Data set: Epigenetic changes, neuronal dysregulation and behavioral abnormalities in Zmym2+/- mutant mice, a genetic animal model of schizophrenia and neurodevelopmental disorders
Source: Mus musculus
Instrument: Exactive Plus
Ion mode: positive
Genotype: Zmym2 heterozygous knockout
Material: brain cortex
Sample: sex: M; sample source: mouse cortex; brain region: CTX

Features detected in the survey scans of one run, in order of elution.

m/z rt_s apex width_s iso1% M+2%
457.272 495 1.8e5 38 - -
746.578 495 7.4e4 4 60 -
764.566 495 4.7e5 5 52 -
742.584 495 1.7e5 5 47 -
455.410 495 1.3e5 7 - -
784.489 495 1.2e5 6 55 -
554.515 495 7.9e4 17 41 -
576.498 495 1.4e5 4 33 -
626.217 496 1.7e5 3 46 32
714.506 497 8.3e4 4 - -
911.515 497 9.9e4 6 - -
826.537 497 3.5e5 6 52 -
372.747 497 1.6e5 2 - -
927.498 497 1.1e5 2 46 -
623.504 498 4.5e5 3 37 -
884.537 498 1.3e5 3 - -
746.499 498 8.4e4 3 - -
840.535 498 4.1e5 3 40 -
729.022 498 3.1e5 3 - -
905.515 498 2.5e5 3 53 18
717.530 498 1.7e5 3 68 -
870.524 498 9.3e4 5 - -
807.924 498 1.6e5 3 - -
761.492 498 1.0e5 3 - -
793.924 498 8.1e4 5 - -
744.495 499 5.3e5 3 48 -
793.421 499 1.9e5 3 - -
764.593 499 1.8e5 3 42 -
693.421 499 1.8e5 4 55 -
764.942 499 1.7e5 4 87 -
786.479 499 1.5e5 3 43 32
539.164 499 1.3e5 3 - -
859.507 499 1.3e5 2 - -
835.911 499 9.7e4 2 - -
765.530 499 8.4e4 2 80 -
734.571 499 1.5e5 4 61 -
849.406 499 1.2e5 4 71 -
274.092 499 1.2e5 4 - -
760.490 499 1.2e5 3 - -
829.473 499 1.1e5 3 - -
814.902 499 9.1e4 3 88 -
373.248 499 8.6e4 4 - -
790.492 499 7.6e4 5 79 -
784.938 499 4.7e5 4 88 -
803.912 499 1.6e5 2 95 -
901.560 499 6.7e5 4 25 -
806.920 499 3.0e5 3 89 -
858.502 499 2.8e5 3 - -
745.603 499 2.1e5 4 - -
792.919 499 2.1e5 4 - -
868.522 499 1.3e5 3 41 -
765.944 499 9.9e4 3 - -
846.399 499 8.3e4 3 - -
292.103 499 8.2e4 4 - -
795.928 500 5.3e5 4 96 -
793.557 500 2.9e5 4 35 -
766.580 500 2.2e5 3 41 -
985.530 500 1.5e5 3 59 -
370.355 500 1.2e5 8 - -
750.508 500 1.2e5 3 - -
727.039 500 9.5e4 2 - -
692.920 500 2.3e5 4 - -
716.229 500 1.2e5 3 53 -
887.514 500 1.5e5 7 60 -
746.605 500 7.8e4 2 - -
469.330 500 7.1e4 9 - -
792.554 500 5.2e5 4 - -
744.599 500 4.8e5 3 - -
880.486 500 8.3e4 3 - -
803.541 501 4.4e5 6 - -
369.352 501 3.8e5 5 - -
553.424 501 2.9e5 4 38 -
830.497 501 2.6e5 4 51 -
535.434 501 1.8e5 6 - -
245.132 501 1.2e5 55 - -
816.510 501 9.1e4 1 - -
562.520 501 8.7e4 10 - -
584.503 501 8.6e4 5 - -
966.472 501 7.9e4 3 - -
824.557 501 2.9e5 3 55 -
741.531 501 1.3e5 3 53 -
852.479 501 1.0e5 4 - -
371.265 501 7.2e4 3 - -
904.502 501 4.5e5 4 - -
477.370 501 1.5e5 55 - -
752.521 501 1.2e5 4 47 -
736.584 501 9.5e4 4 - -
776.583 501 8.6e4 6 - -
530.479 501 8.5e4 6 - -
890.576 501 8.2e4 4 - -
782.466 501 7.9e4 7 - -
731.543 501 4.1e5 4 - -
578.443 501 2.3e5 4 - -
562.485 501 8.8e4 5 - -
493.445 501 8.5e4 4 - -
900.488 502 7.8e4 2 97 -
971.487 502 6.9e4 3 - -
897.482 502 2.8e5 4 55 20
988.476 502 2.1e5 3 51 -
492.442 502 2.0e5 4 - -
760.516 502 1.8e5 4 52 -
497.398 502 1.1e5 4 - -
506.458 502 9.7e4 3 - -
585.357 502 8.5e4 4 - -
569.382 503 4.1e5 4 - -
439.415 503 2.1e5 6 - -
639.497 503 1.8e5 5 37 -
745.558 503 1.5e5 7 - -
502.484 503 9.7e4 4 - -
965.468 503 9.2e4 3 - -
430.390 503 8.9e4 29 - -
982.458 503 8.1e4 4 - -
575.504 503 8.0e4 6 - -
579.445 503 7.7e4 3 - -
852.554 503 4.0e5 6 - -
961.530 503 2.5e5 3 61 -
834.505 503 2.6e5 3 48 -
456.442 503 1.2e5 6 - -
678.544 503 8.1e4 4 - -
741.493 503 2.1e5 4 - -
570.385 503 1.5e5 5 - -
856.488 503 9.5e4 3 - -
523.473 503 8.2e4 6 - -
726.589 504 2.6e5 7 46 -
853.557 504 2.1e5 7 - -
810.504 504 1.5e5 4 55 -
937.531 504 1.0e5 5 54 -
453.431 504 9.7e4 6 - -
668.349 504 7.1e4 54 - -
768.555 504 6.8e5 4 50 12
450.358 504 6.7e5 60 - -
720.563 504 5.6e5 3 61 -
493.424 504 2.3e5 5 32 -
832.489 504 7.8e4 4 - -
572.503 504 7.2e4 3 - -
779.541 504 1.2e5 9 - -
784.514 505 4.9e5 5 48 -
793.501 505 2.2e5 3 59 -
815.479 505 1.0e5 3 - -
794.015 505 8.8e4 5 - -
474.453 505 7.4e4 6 - -
488.468 505 7.1e4 4 - -
788.549 506 4.2e5 2 43 -
778.537 506 2.4e5 11 - -
451.362 506 2.1e5 59 - -
602.514 506 9.9e4 6 - -
339.290 506 7.4e4 9 - -
425.400 506 2.4e5 6 30 -
519.440 506 1.0e5 6 - -
765.563 506 9.6e4 4 - -
764.560 507 2.0e5 3 - -
740.520 507 1.1e5 2 - -
528.499 507 1.0e5 8 - -
890.513 507 9.6e4 2 - -
876.475 507 9.1e4 5 - -
833.496 507 9.0e4 5 - -
890.655 507 8.2e4 2 - -
866.551 507 4.3e5 5 55 -
855.489 507 1.7e5 2 - -
729.608 507 1.5e5 1 - -
926.576 507 1.2e5 3 - -
908.469 507 9.8e4 3 - -
523.520 507 8.5e4 5 - -
591.380 507 8.0e4 2 79 -
844.528 507 7.0e4 3 - -
755.037 508 6.6e5 3 - -
385.754 508 2.8e5 4 40 -
792.045 508 1.2e5 2 - -
274.093 508 9.6e4 3 - -
640.552 508 7.4e4 1 - -
790.607 508 4.2e5 6 46 -
744.048 508 3.0e5 3 - -
752.029 508 1.1e5 3 - -
846.511 508 9.9e4 3 - -
712.491 508 8.6e4 5 - -
881.589 508 8.1e4 5 - -
690.508 508 7.2e5 3 42 12
812.494 508 1.6e5 4 - -
724.572 508 7.4e4 11 - -
838.537 508 5.9e5 3 - -
842.527 508 1.7e5 5 - -
657.235 508 9.9e4 5 - -
649.520 508 7.8e4 5 - -
514.447 508 7.5e4 2 - -
901.486 508 7.2e4 1 - -
740.546 509 5.8e5 3 49 -
733.612 509 2.4e5 7 - -
773.586 509 1.6e5 3 52 -
817.512 509 9.1e4 4 - -
934.011 509 9.1e4 3 - -
432.281 509 7.3e4 8 - -
584.490 509 7.3e4 3 - -
750.585 509 4.2e5 3 - -
710.594 509 3.0e5 3 46 -
852.522 509 2.3e5 3 39 -
756.039 509 1.4e5 4 - -
776.582 509 1.3e5 5 - -
444.406 509 1.0e5 35 - -
469.426 509 8.6e4 6 - -
737.569 509 8.6e4 4 - -
369.300 509 7.2e4 4 - -
856.512 509 5.5e5 5 55 25
576.477 509 3.1e5 3 47 -
878.493 509 2.3e5 4 53 -
1098.016 509 1.4e5 2 66 -
884.502 509 7.7e4 1 - -
500.395 509 7.2e4 11 - -
760.588 510 1.5e5 4 - -
470.385 510 1.0e5 16 - -
414.358 510 9.0e4 30 - -
491.408 510 7.1e4 8 - -
774.954 510 8.5e4 3 - -
872.475 510 8.3e4 3 - -
723.521 510 7.0e4 2 - -
434.276 510 1.3e5 64 - -
548.505 510 1.2e5 36 - -
269.248 510 1.2e5 5 - -
674.559 510 8.0e4 4 - -
522.517 510 7.7e4 3 - -
601.519 510 8.5e4 3 - -
929.514 511 6.5e5 4 55 15
924.497 511 1.5e5 6 - -
1014.494 511 1.2e5 3 - -
761.589 511 8.4e4 5 - -
753.054 511 3.1e5 3 54 -
928.506 511 2.2e5 3 - -
906.527 511 5.5e5 3 - -
778.596 511 2.1e5 3 - -
842.022 511 1.9e5 2 - -
598.468 511 8.6e4 6 - -
916.592 511 8.4e4 2 - -
839.016 511 7.9e4 3 - -
887.554 511 4.2e5 4 - -
923.499 511 2.3e5 4 - -
819.569 511 1.8e5 5 - -
329.160 511 1.2e5 105 - -
753.554 511 1.2e5 3 139 -
925.502 511 8.6e4 2 - -
488.469 511 7.9e4 4 - -
749.618 512 2.1e5 4 56 -
663.454 512 9.7e4 4 - -
532.412 512 8.3e4 4 - -
371.327 512 1.3e5 4 - -
758.510 512 9.8e4 2 - -
561.450 512 8.7e4 4 - -
705.592 512 6.3e5 3 50 -
827.512 512 2.9e5 2 - -
384.273 512 1.3e5 4 - -
779.601 512 1.3e5 3 - -
747.581 512 2.5e5 3 - -
490.426 512 1.6e5 2 - -
468.391 512 9.0e4 3 - -
424.364 512 8.5e4 24 - -
226.217 512 7.8e4 111 - -
612.485 512 7.6e4 8 - -
314.277 512 7.4e4 1 - -
564.430 512 7.2e4 5 - -
791.545 513 7.2e5 3 93 -
762.601 513 3.5e5 3 47 -
790.062 513 1.8e5 2 126 -
304.285 513 1.8e5 116 - -
793.051 513 1.4e5 2 - -
749.039 513 1.4e5 2 - -
556.495 513 1.2e5 4 - -
896.541 513 6.6e5 3 58 -
732.608 513 6.2e5 7 - -
781.053 513 3.3e5 6 - -
940.563 513 2.3e5 2 - -
656.226 513 1.1e5 2 - -
746.577 513 5.2e5 4 - -
795.576 513 2.8e5 5 - -
785.545 513 1.7e5 2 - -
886.512 513 1.7e5 1 - -
317.325 514 3.7e5 156 - -
343.212 514 1.1e5 5 - -
818.521 514 2.8e5 4 84 -
814.537 514 6.3e5 4 46 -
551.504 514 5.2e5 3 50 -
865.628 514 4.2e5 4 - -
803.475 514 3.1e5 3 - -
804.517 514 2.9e5 3 126 -
623.502 515 6.7e5 3 - -
817.559 515 6.5e5 3 - -
845.527 515 5.7e5 5 68 -
915.536 515 3.0e5 5 - -
741.548 515 2.9e5 3 - -
815.509 515 2.6e5 3 - -
825.544 515 2.4e5 3 98 -
696.648 515 2.3e5 3 - -
802.476 515 5.9e5 3 - -
422.762 515 4.5e5 4 54 -
746.513 515 3.8e5 6 35 -
890.660 515 2.1e5 2 - -
819.060 515 1.9e5 3 - -
329.160 515 1.8e5 4 - -
805.523 515 2.6e5 3 - -
816.012 516 2.5e5 3 - -
302.269 516 9.8e4 1 - -
809.493 516 4.6e5 5 - -
747.603 516 2.7e5 4 46 -
550.629 516 1.8e5 2 - -
865.529 517 6.7e5 2 47 -
796.525 517 6.7e5 3 38 -
816.551 517 6.7e5 2 87 -
515.413 517 3.8e5 4 - -
738.504 517 3.6e5 4 - -
404.237 517 1.7e5 1 - -
795.525 517 2.8e5 2 - -
890.573 517 2.0e5 2 - -
344.228 517 1.1e5 2 - -
782.062 518 4.8e5 2 - -
792.516 518 4.6e5 4 - -
343.296 518 2.2e5 75 - -
823.531 518 2.2e5 2 - -
806.058 518 6.7e5 5 - -
793.054 518 6.0e5 2 - -
690.544 518 3.9e5 3 50 -
599.504 518 2.8e5 3 - -
874.549 518 1.8e5 5 - -
524.571 518 1.4e5 22 - -
794.521 518 3.2e5 4 66 -
779.545 518 2.9e5 3 - -
567.546 518 2.7e5 4 - -
411.263 519 3.0e5 4 - -
780.519 519 3.1e5 4 - -
741.491 519 2.5e5 2 - -
793.019 519 2.4e5 3 - -
410.762 519 6.7e5 3 - -
802.043 519 4.7e5 4 - -
421.335 519 1.9e5 5 - -
743.532 520 6.5e5 4 - -
795.523 520 2.1e5 2 - -
778.474 520 2.0e5 1 - -
745.600 520 1.8e5 2 - -
622.589 520 3.4e5 6 57 -
784.484 520 3.1e5 1 - -
364.257 520 2.2e5 3 - -
453.431 520 1.6e5 5 - -
860.543 520 1.8e5 2 - -
722.511 520 4.1e5 5 - -
862.510 520 2.3e5 2 - -
310.238 520 1.5e5 6 - -
302.269 520 1.5e5 5 - -
434.275 520 1.1e5 5 - -
866.527 521 2.3e5 5 - -
913.529 521 2.3e5 3 - -
397.331 521 1.4e5 5 - -
773.596 521 1.2e5 3 - -
602.491 521 5.2e5 5 - -
603.496 521 3.3e5 5 - -
794.509 521 2.7e5 2 - -
769.556 522 6.2e5 5 - -
777.550 522 2.7e5 4 - -
497.457 522 1.6e5 3 - -
290.297 522 9.2e4 3 - -
857.584 522 3.3e5 5 - -
579.526 522 2.5e5 2 - -
559.518 522 2.3e5 4 - -
772.594 522 2.2e5 3 - -
758.499 522 2.1e5 3 - -
853.528 522 2.1e5 2 - -
819.530 522 1.8e5 3 - -
569.581 522 1.6e5 3 - -
512.432 522 1.4e5 2 - -
383.316 522 1.1e5 5 - -
514.484 522 9.3e4 3 - -
246.206 522 8.7e4 2 - -
865.528 522 3.9e5 5 - -
830.061 522 3.6e5 3 - -
819.070 522 2.7e5 3 69 -
359.316 522 2.0e5 5 - -
572.489 522 1.8e5 4 - -
433.332 522 1.8e5 3 - -
923.559 522 1.7e5 2 - -
705.528 522 1.5e5 2 - -
531.408 522 1.5e5 4 - -
453.394 522 9.8e4 3 - -
759.645 522 2.1e5 3 - -
778.552 522 1.8e5 3 - -
368.425 522 1.2e5 4 - -
330.300 522 1.0e5 3 - -
394.295 522 9.9e4 3 - -
568.578 523 3.0e5 4 - -
439.415 523 1.6e5 4 - -
353.266 523 1.4e5 4 - -
547.400 523 1.1e5 2 - -
339.289 523 1.1e5 2 - -
283.263 523 1.0e5 3 - -
236.066 523 9.1e4 3 - -
560.522 523 8.5e4 3 - -
771.516 523 6.0e5 3 - -
711.596 523 4.6e5 3 29 -
450.358 523 4.3e5 5 36 -
870.542 523 4.2e5 3 48 -
890.639 523 2.7e5 3 48 -
904.586 523 1.9e5 2 - -
828.490 523 1.8e5 3 - -
435.770 523 1.8e5 3 - -
341.305 523 1.5e5 4 - -
484.400 523 1.4e5 3 - -
